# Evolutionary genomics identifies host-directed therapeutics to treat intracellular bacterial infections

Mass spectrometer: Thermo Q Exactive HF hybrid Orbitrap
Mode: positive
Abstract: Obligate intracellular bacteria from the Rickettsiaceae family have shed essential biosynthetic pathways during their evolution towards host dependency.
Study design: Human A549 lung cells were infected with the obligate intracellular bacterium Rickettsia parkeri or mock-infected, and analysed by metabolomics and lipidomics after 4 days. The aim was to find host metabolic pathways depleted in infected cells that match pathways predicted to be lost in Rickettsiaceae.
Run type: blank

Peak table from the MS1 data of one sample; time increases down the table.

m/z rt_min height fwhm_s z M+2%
100.112 5.05 2.5e6 5 - -
110.020 5.06 3.1e6 2 - -
98.512 5.07 1.9e6 4 - -
118.065 5.08 5.5e6 9 - -
112.112 5.10 3.9e6 2 - -
98.512 5.11 1.8e6 3 - -
113.163 5.12 9.1e6 3 - -
118.065 5.12 5.2e6 7 - -
102.128 5.12 4.7e6 10 - -
112.112 5.15 3.7e6 4 - -
104.107 5.15 3.5e6 2 - -
84.081 5.17 3.1e6 7 1 -
113.163 5.18 1.8e7 5 1 -
104.107 5.19 4.7e6 4 - -
141.959 5.19 7.2e6 4 - -
112.112 5.19 3.4e6 8 - -
110.020 5.19 2.8e6 3 - -
107.126 5.19 2.4e6 3 1 -
113.964 5.19 1.7e6 6 - -
123.055 5.22 2.3e6 17 - -
74.096 5.23 5.7e6 17 - -
83.060 5.23 2.2e6 4 - -
100.076 5.24 2.3e6 30 - -
84.081 5.25 2.9e6 4 - -
118.065 5.26 5.0e6 2 - -
159.113 5.32 3.0e6 5 1 -
529.399 5.32 1.1e7 4 1 6
141.959 5.32 6.5e6 3 1 -
83.060 5.35 2.0e6 7 - -
141.958 5.35 6.0e6 2 - -
118.065 5.36 5.2e6 7 - -
84.081 5.37 2.5e6 11 - -
110.020 5.37 2.2e6 4 - -
74.096 5.39 6.0e6 10 - -
141.959 5.43 5.7e6 8 - -
74.096 5.44 5.9e6 9 - -
123.055 5.44 2.3e6 3 - -
83.060 5.44 1.7e6 3 - -
118.065 5.46 5.3e6 5 - -
85.132 5.46 2.1e7 2 - -
529.399 5.47 9.6e6 2 1 5
85.132 5.49 3.6e7 2 1 -
152.047 5.49 2.0e6 2 - -
85.132 5.51 3.2e7 2 - -
84.081 5.51 2.2e6 7 - -
152.047 5.52 2.3e6 3 1 29
118.065 5.53 5.0e6 2 - -
85.132 5.54 1.8e7 2 - -
118.065 5.55 4.6e6 4 - -
84.081 5.56 1.8e6 9 - -
141.959 5.57 5.3e6 4 1 -
141.959 5.62 5.1e6 2 - -
118.065 5.62 5.1e6 2 - -
141.959 5.66 4.9e6 5 - -
123.055 5.66 2.4e6 12 - -
112.112 5.66 2.1e6 3 - -
118.065 5.68 5.4e6 11 - -
123.055 5.69 2.4e6 4 - -
112.112 5.73 1.8e6 3 - -
141.959 5.74 4.2e6 3 - -
100.076 5.78 2.2e6 15 - -
102.128 5.78 1.9e6 5 - -
141.959 5.80 4.7e6 2 1 -
74.096 5.80 3.9e6 5 - -
112.112 5.81 1.8e6 5 - -
141.959 5.82 4.0e6 5 - -
100.076 5.88 2.2e6 12 - -
118.065 5.89 4.8e6 5 - -
102.128 5.90 1.8e6 12 - -
123.055 5.94 2.5e6 14 - -
141.959 5.96 3.4e6 3 - -
144.982 5.98 1.8e6 14 - -
141.959 6.01 3.3e6 7 - -
74.096 6.01 3.2e6 11 - -
123.055 6.03 2.4e6 10 - -
100.076 6.07 2.0e6 4 - -
141.959 6.14 2.7e6 3 - -
100.076 6.14 2.1e6 6 - -
118.065 6.15 4.9e6 4 - -
118.065 6.19 4.8e6 3 - -
140.090 6.21 5.9e7 4 1 -
141.959 6.21 2.4e6 10 - -
60.056 6.21 8.0e6 2 - -
74.096 6.23 3.0e6 5 - -
60.056 6.25 4.2e7 2 1 -
60.056 6.26 6.5e7 1 1 -
60.056 6.27 6.6e7 3 1 -
60.056 6.28 5.8e7 2 1 -
60.056 6.29 4.8e7 2 1 -
118.065 6.32 4.7e6 6 - -
76.076 6.34 3.3e6 3 1 -
60.056 6.34 3.1e6 3 - -
123.055 6.35 2.5e6 11 - -
141.959 6.36 2.0e6 5 1 -
118.065 6.43 5.1e6 3 - -
141.959 6.43 1.8e6 7 - -
123.055 6.48 2.5e6 20 - -
118.065 6.51 4.6e6 3 - -
100.076 6.52 1.9e6 9 - -
118.065 6.54 4.7e6 2 - -
150.112 6.58 3.1e6 4 1 -
74.096 6.64 2.7e6 7 - -
118.065 6.69 4.6e6 6 - -
118.065 6.72 4.4e6 5 - -
100.076 6.73 1.7e6 11 - -
74.096 6.78 2.6e6 5 - -
123.055 6.78 2.4e6 54 - -
191.089 6.81 2.0e6 3 - -
210.128 6.83 3.3e7 3 1 1
192.096 6.83 7.6e6 3 - -
209.122 6.83 3.6e6 4 - -
193.102 6.83 3.0e6 3 1 -
174.136 6.84 7.1e7 3 1 -
128.131 6.84 1.4e7 3 1 -
173.130 6.84 5.1e6 3 - -
127.125 6.84 2.4e6 3 1 29
203.223 6.87 2.6e7 6 1 1
146.165 6.87 4.1e6 8 1 -
118.065 6.88 4.2e6 6 - -
118.065 6.90 4.2e6 4 - -
74.097 6.97 2.0e6 3 - -
118.065 6.98 4.0e6 2 - -
106.086 7.01 3.0e7 3 1 -
88.076 7.01 2.4e6 3 1 -
118.065 7.04 3.8e6 3 - -
118.065 7.09 3.8e6 5 - -
207.142 7.10 5.7e7 3 1 1
118.086 7.13 3.4e7 2 - -
242.118 7.15 4.7e6 3 1 1
74.096 7.15 2.8e6 12 - -
118.086 7.16 5.4e7 3 1 -
119.090 7.16 2.8e6 3 1 -
121.105 7.16 2.5e6 3 1 -
62.060 7.24 2.2e6 2 1 -
74.096 7.29 2.9e6 23 - -
118.065 7.31 3.4e6 5 - -
106.086 7.37 1.7e6 3 - -
158.108 7.38 4.9e6 4 1 4
131.118 7.43 9.3e6 3 1 -
106.086 7.45 2.5e6 4 - -
148.116 7.45 1.6e6 3 - -
118.065 7.46 3.1e6 2 - -
106.086 7.50 2.6e6 10 - -
118.086 7.54 4.5e6 20 - -
118.065 7.55 3.0e6 3 - -
150.117 7.58 2.8e6 4 1 -
118.065 7.59 3.0e6 2 - -
64.016 7.61 1.6e6 3 - -
203.223 7.65 6.0e6 7 1 1
118.065 7.65 3.1e6 4 - -
146.165 7.65 1.8e6 11 1 -
118.065 7.67 3.2e6 3 - -
126.136 7.68 3.6e6 2 - -
158.964 7.68 1.6e6 2 - -
64.016 7.71 5.2e6 4 - -
126.136 7.71 4.9e6 4 1 -
74.096 7.71 2.4e6 4 - -
165.131 7.72 3.0e7 9 1 -
90.977 7.72 3.9e6 8 - -
158.964 7.72 1.8e6 7 - -
162.112 7.73 5.4e6 9 1 -
226.951 7.75 7.0e6 10 1 -
362.926 7.75 2.5e6 8 - -
430.914 7.75 2.2e6 8 - -
294.939 7.75 1.6e6 9 - -
126.136 7.78 3.7e6 3 - -
123.055 7.78 2.1e6 8 - -
118.065 7.81 4.0e6 7 - -
156.093 7.82 1.1e7 5 1 4
64.016 7.82 3.0e6 5 - -
118.065 7.87 4.6e6 5 - -
123.055 7.88 2.5e6 7 - -
122.081 7.89 5.7e7 2 - -
106.086 7.89 1.6e6 4 1 -
123.084 7.91 3.0e6 3 1 -
104.071 7.91 2.3e6 4 1 -
118.065 7.92 4.6e6 2 - -
100.076 7.94 1.7e6 5 - -
118.065 7.95 5.0e6 2 - -
158.027 7.95 3.4e6 47 - -
100.076 7.98 1.8e6 3 - -
74.096 7.99 2.1e6 6 - -
123.055 8.00 2.9e6 18 - -
360.180 8.01 4.9e6 2 1 4
239.106 8.01 3.8e7 3 1 4
261.088 8.01 5.3e6 3 1 4
477.205 8.01 3.6e6 2 1 9
118.065 8.04 5.0e6 8 - -
93.074 8.04 3.6e6 2 - -
118.086 8.05 2.2e6 17 - -
74.096 8.05 2.0e6 7 - -
135.096 8.06 9.7e6 2 1 -
132.077 8.06 2.3e6 2 1 -
93.074 8.07 2.2e8 1 1 1
93.074 8.09 4.4e8 3 1 1
94.077 8.09 1.5e7 3 1 -
92.068 8.09 1.7e6 3 - -
306.156 8.09 1.6e6 4 1 -
100.076 8.12 1.8e6 5 - -
74.096 8.14 2.2e6 5 - -
106.086 8.14 1.6e6 4 - -
100.076 8.17 1.9e6 8 - -
106.086 8.17 1.7e6 5 - -
185.100 8.18 2.2e6 3 1 6
74.096 8.22 1.8e6 2 - -
74.096 8.26 1.8e6 2 - -
156.093 8.29 3.4e7 2 - -
155.086 8.30 2.8e6 2 - -
100.076 8.30 1.9e6 8 - -
157.096 8.31 2.1e6 3 1 4
118.086 8.31 2.0e6 18 - -
158.089 8.31 1.7e6 3 1 -
179.048 8.34 2.7e6 5 1 4
122.081 8.35 3.9e6 8 - -
74.096 8.35 2.1e6 9 - -
118.065 8.37 4.5e6 9 - -
123.055 8.41 3.0e6 21 - -
118.065 8.44 5.0e6 3 - -
93.074 8.48 2.3e6 11 - -
74.096 8.52 1.9e6 9 - -
169.072 8.53 1.9e6 3 - -
174.103 8.53 2.2e8 3 1 5
347.199 8.53 2.3e7 3 1 8
173.097 8.53 1.8e7 3 - -
196.085 8.53 8.3e6 3 1 5
157.077 8.53 6.6e6 2 1 4
346.193 8.53 3.5e6 3 - -
369.181 8.53 2.4e6 3 1 10
100.076 8.55 2.0e6 9 1 -
325.204 8.56 6.3e6 2 1 5
89.076 8.56 5.8e6 1 - -
87.063 8.56 1.6e6 1 - -
151.101 8.58 2.5e7 4 - -
88.069 8.58 1.0e7 3 1 6
118.065 8.58 4.8e6 3 - -
152.108 8.59 3.1e8 4 1 1
135.081 8.59 9.9e7 4 1 1
134.075 8.59 1.5e7 4 1 2
89.076 8.59 1.3e7 3 1 -
303.208 8.59 4.9e6 4 1 3
87.063 8.59 3.4e6 3 1 16
106.102 8.59 2.4e6 4 1 -
153.105 8.59 2.3e6 4 1 -
258.110 8.60 3.2e6 3 1 -
174.090 8.61 5.8e6 5 - -
93.074 8.64 1.8e6 3 - -
109.069 8.65 1.8e7 3 1 1
118.065 8.66 5.0e6 4 - -
106.086 8.67 1.8e6 12 - -
118.065 8.71 5.1e6 4 - -
123.055 8.71 2.9e6 2 - -
122.081 8.73 3.1e6 20 1 -
100.076 8.74 2.0e6 5 - -
151.079 8.76 2.0e8 3 1 1
133.069 8.76 2.3e7 3 1 1
87.063 8.76 1.2e7 3 1 -
153.092 8.76 1.1e7 3 1 1
152.083 8.76 1.0e7 3 - -
150.073 8.76 8.6e6 3 - -
105.074 8.76 5.8e6 2 1 -
86.057 8.76 5.3e6 2 1 10
184.073 8.76 1.6e6 4 1 -
74.096 8.76 1.9e6 8 - -
118.065 8.77 5.2e6 9 - -
86.057 8.77 4.7e6 2 1 12
105.074 8.77 4.7e6 3 1 -
135.081 8.77 2.8e6 3 - -
74.096 8.80 2.0e6 4 - -
176.103 8.80 5.3e6 3 1 2
159.076 8.81 1.7e6 3 1 -
93.074 8.82 2.0e6 7 - -
74.096 8.85 1.8e6 2 - -
123.055 8.86 3.3e6 11 - -
100.076 8.87 1.9e6 9 - -
74.096 8.89 1.9e6 4 - -
93.074 8.93 1.6e6 5 - -
74.096 8.94 1.8e6 2 - -
118.065 8.96 4.9e6 8 - -
74.096 8.96 1.8e6 2 - -
100.076 8.99 2.0e6 5 - -
100.076 9.04 2.0e6 20 - -
308.091 9.06 3.6e7 3 1 4
118.065 9.06 5.2e6 7 1 -
74.096 9.06 1.8e6 2 - -
122.081 9.06 3.1e6 12 - -
118.086 9.06 2.2e6 38 - -
330.073 9.06 2.1e6 4 - -
93.074 9.06 1.9e6 16 - -
106.086 9.06 1.8e6 13 - -
74.096 9.11 1.7e6 4 - -
74.096 9.15 1.8e6 2 - -
106.086 9.15 1.7e6 3 - -
118.065 9.17 5.0e6 3 - -
106.086 9.19 1.7e6 4 - -
118.086 9.20 2.3e6 14 - -
118.065 9.22 5.0e6 5 - -
74.096 9.27 1.8e6 6 - -
118.065 9.32 4.8e6 2 - -
106.086 9.34 2.0e6 3 - -
100.076 9.34 1.9e6 5 - -
74.096 9.34 1.8e6 4 - -
123.055 9.36 3.3e6 31 - -
106.086 9.36 1.8e6 3 - -
74.096 9.36 1.7e6 5 - -
118.065 9.38 5.0e6 3 - -
118.065 9.41 4.7e6 2 - -
122.081 9.45 1.7e6 8 - -
106.086 9.46 2.1e6 7 - -
100.076 9.46 1.9e6 8 1 -
182.163 9.48 1.8e8 3 1 -
181.157 9.48 2.4e7 3 - -
118.086 9.48 2.5e6 57 - -
183.160 9.48 2.4e6 3 1 -
175.119 9.48 3.1e6 3 1 -
122.081 9.55 2.2e6 15 1 -
155.163 9.56 2.0e7 3 1 -
138.136 9.56 3.8e6 3 1 -
118.065 9.57 5.2e6 5 - -
100.076 9.57 1.8e6 5 - -
184.073 9.57 6.2e6 18 - -
118.065 9.59 5.0e6 2 - -
140.141 9.61 1.8e6 2 1 -
100.076 9.62 1.9e6 4 - -
74.096 9.63 1.8e6 9 - -
106.086 9.66 2.0e6 3 - -
100.076 9.69 1.9e6 5 - -
106.086 9.69 1.8e6 6 - -
118.065 9.73 5.1e6 8 1 -
100.076 9.76 2.0e6 9 - -
118.065 9.78 4.9e6 10 - -
74.096 9.81 1.7e6 10 - -
74.096 9.92 1.6e6 3 - -
106.086 10.03 1.8e6 7 - -
118.065 10.05 5.2e6 13 - -
100.076 10.09 2.0e6 19 - -
123.055 10.11 3.9e6 44 - -
106.086 10.12 1.7e6 20 - -
100.076 10.25 2.0e6 5 - -
598.068 10.27 5.5e6 3 1 7
118.065 10.37 5.0e6 14 - -
100.076 10.41 1.9e6 5 - -
118.065 10.42 5.0e6 2 - -
100.076 10.46 1.9e6 7 - -
125.986 10.48 2.8e6 4 - -
74.096 10.49 1.7e6 9 - -
167.013 10.50 3.4e6 18 - -
118.065 10.53 5.0e6 6 - -
125.986 10.53 3.9e6 8 - -
118.065 10.55 5.2e6 2 - -
118.065 10.59 5.2e6 6 - -
95.049 10.60 1.6e6 6 - -
100.076 10.71 2.0e6 12 - -
95.049 10.74 1.7e6 3 - -
100.076 10.77 2.0e6 8 - -
123.055 10.82 4.4e6 15 - -
125.986 10.82 1.8e6 9 - -
95.049 10.83 1.7e6 7 - -
123.055 10.87 4.4e6 10 - -
118.065 10.88 5.2e6 16 - -
95.049 10.88 2.0e6 4 - -
95.049 10.96 1.8e6 6 - -
146.165 10.98 2.8e6 35 1 -
118.065 10.99 5.0e6 5 - -
100.076 11.04 2.1e6 20 - -
95.049 11.10 2.0e6 8 - -
106.086 11.10 1.6e6 47 - -
123.055 11.12 4.3e6 12 - -
118.065 11.14 5.1e6 2 - -
100.076 11.19 2.1e6 5 - -
88.076 11.20 1.6e6 15 - -
95.049 11.22 2.3e6 4 - -
88.076 11.23 1.7e6 3 - -
95.049 11.29 2.2e6 4 - -
118.065 11.32 5.2e6 7 - -
100.076 11.32 2.1e6 5 - -
123.055 11.38 5.0e6 16 - -
88.076 11.39 2.0e6 9 - -
100.076 11.42 2.1e6 4 - -
100.076 11.45 2.2e6 5 - -
141.959 11.50 2.3e6 77 - -
118.065 11.52 5.2e6 7 - -
123.055 11.53 5.1e6 8 - -
100.076 11.53 2.1e6 5 - -
88.076 11.57 2.2e6 8 - -
123.055 11.60 5.1e6 2 - -
100.076 11.61 2.1e6 7 - -
118.065 11.61 5.3e6 5 - -
95.049 11.65 2.6e6 8 - -
118.065 11.68 5.0e6 6 - -
95.049 11.70 2.5e6 6 - -
88.076 11.72 2.2e6 11 - -
118.065 11.76 5.1e6 2 - -
100.076 11.78 2.1e6 8 - -
118.065 11.80 5.1e6 5 - -
88.076 11.86 1.9e6 7 - -
95.049 11.88 2.1e6 5 - -
118.065 11.91 5.4e6 10 - -
100.076 11.94 2.2e6 7 - -
95.049 11.95 1.7e6 2 - -
88.076 11.98 1.8e6 3 - -
